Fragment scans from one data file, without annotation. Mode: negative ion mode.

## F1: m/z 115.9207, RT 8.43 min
strong (>30%): 115.9209
medium (5-30%): 99.9260

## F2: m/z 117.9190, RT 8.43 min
strong (>30%): 115.9208
medium (5-30%): 113.9263
weak (<5%): 117.9191

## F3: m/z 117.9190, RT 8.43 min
strong (>30%): 100.9260 117.9193
medium (5-30%): 101.9241

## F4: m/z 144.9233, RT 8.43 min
strong (>30%): 144.9234
weak (<5%): 142.9289

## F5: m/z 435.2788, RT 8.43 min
strong (>30%): 115.9207 399.3481
medium (5-30%): 99.9258 100.9336 116.9285 144.9234 400.3513
weak (<5%): 113.9262 116.9209 117.9286 132.9234 401.3541

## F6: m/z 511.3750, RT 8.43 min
strong (>30%): 399.3482
medium (5-30%): 72.9930

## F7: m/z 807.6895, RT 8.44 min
strong (>30%): 807.6894
medium (5-30%): 806.6919

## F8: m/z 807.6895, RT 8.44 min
strong (>30%): 807.6915
medium (5-30%): 101.0052
weak (<5%): 100.0087 337.3474 425.3456

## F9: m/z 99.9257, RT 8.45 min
strong (>30%): 99.9257
weak (<5%): 97.9312

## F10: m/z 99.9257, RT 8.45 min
strong (>30%): 99.9257

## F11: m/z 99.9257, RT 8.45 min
strong (>30%): 99.9259

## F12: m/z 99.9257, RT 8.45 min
strong (>30%): 99.9257

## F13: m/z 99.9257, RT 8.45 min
strong (>30%): 99.9259

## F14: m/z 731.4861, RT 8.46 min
strong (>30%): 731.4860

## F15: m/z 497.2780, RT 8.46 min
strong (>30%): 497.2784

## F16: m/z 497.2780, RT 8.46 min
strong (>30%): 113.9263
weak (<5%): 453.2906

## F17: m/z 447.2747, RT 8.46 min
strong (>30%): 447.2747

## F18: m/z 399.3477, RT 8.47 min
strong (>30%): 399.3477

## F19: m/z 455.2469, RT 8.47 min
strong (>30%): 455.2467

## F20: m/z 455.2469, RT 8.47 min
strong (>30%): 115.9208
medium (5-30%): 99.9258 437.2733 455.2490
weak (<5%): 116.9286

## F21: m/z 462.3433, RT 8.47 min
strong (>30%): 462.3431

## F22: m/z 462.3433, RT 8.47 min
strong (>30%): 61.9880 399.3483

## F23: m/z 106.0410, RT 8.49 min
strong (>30%): 106.0410

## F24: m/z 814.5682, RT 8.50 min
strong (>30%): 71.0136 768.5635

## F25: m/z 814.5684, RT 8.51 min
strong (>30%): 768.5635
medium (5-30%): 59.0135 89.0244 588.4996

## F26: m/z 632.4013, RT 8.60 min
strong (>30%): 632.4016
medium (5-30%): 59.0134 71.0136

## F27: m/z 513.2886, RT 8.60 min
strong (>30%): 115.9205
weak (<5%): 99.9256 116.9284

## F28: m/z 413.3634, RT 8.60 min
strong (>30%): 413.3641
medium (5-30%): 72.9929

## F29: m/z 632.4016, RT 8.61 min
strong (>30%): 632.4016
medium (5-30%): 59.0135
weak (<5%): 71.0136 89.0244 253.2536

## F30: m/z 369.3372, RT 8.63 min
strong (>30%): 323.3321 369.3376

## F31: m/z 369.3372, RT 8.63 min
strong (>30%): 369.3373
medium (5-30%): 323.3318

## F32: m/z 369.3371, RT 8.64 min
strong (>30%): 369.3373
medium (5-30%): 323.3317

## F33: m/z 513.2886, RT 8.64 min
strong (>30%): 513.2883
weak (<5%): 511.2920

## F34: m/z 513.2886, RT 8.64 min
strong (>30%): 115.9208
medium (5-30%): 513.2892
weak (<5%): 99.9258 116.9286 451.2889 469.2986

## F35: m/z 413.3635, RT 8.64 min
strong (>30%): 413.3641
medium (5-30%): 72.9929

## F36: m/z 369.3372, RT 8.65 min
strong (>30%): 369.3374
medium (5-30%): 323.3318

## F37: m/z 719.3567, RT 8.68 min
strong (>30%): 647.4041 681.3827 683.3809 719.3473

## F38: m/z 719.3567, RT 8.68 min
strong (>30%): 647.4047 683.3805 719.3574

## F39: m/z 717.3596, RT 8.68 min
strong (>30%): 645.4056

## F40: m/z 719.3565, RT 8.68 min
strong (>30%): 609.4288

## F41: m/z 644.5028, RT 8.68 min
strong (>30%): 644.5027

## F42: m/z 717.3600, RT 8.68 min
strong (>30%): 717.3600

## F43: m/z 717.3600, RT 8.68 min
strong (>30%): 645.4061 681.3826 717.3578
medium (5-30%): 609.4295

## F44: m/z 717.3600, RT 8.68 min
strong (>30%): 645.4050 681.3809 717.3535
medium (5-30%): 609.4294

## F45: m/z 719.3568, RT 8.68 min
strong (>30%): 683.3807 719.3563

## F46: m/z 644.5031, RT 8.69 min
strong (>30%): 644.5038
medium (5-30%): 608.5268

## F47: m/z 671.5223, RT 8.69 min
strong (>30%): 671.5219
medium (5-30%): 670.5266

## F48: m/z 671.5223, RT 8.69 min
strong (>30%): 61.9880
medium (5-30%): 671.5271
weak (<5%): 625.5258

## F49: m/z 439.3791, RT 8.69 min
strong (>30%): 439.3796
medium (5-30%): 72.9929

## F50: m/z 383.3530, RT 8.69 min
strong (>30%): 59.0135 383.3532

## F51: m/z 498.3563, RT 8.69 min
strong (>30%): 493.2416 498.3563
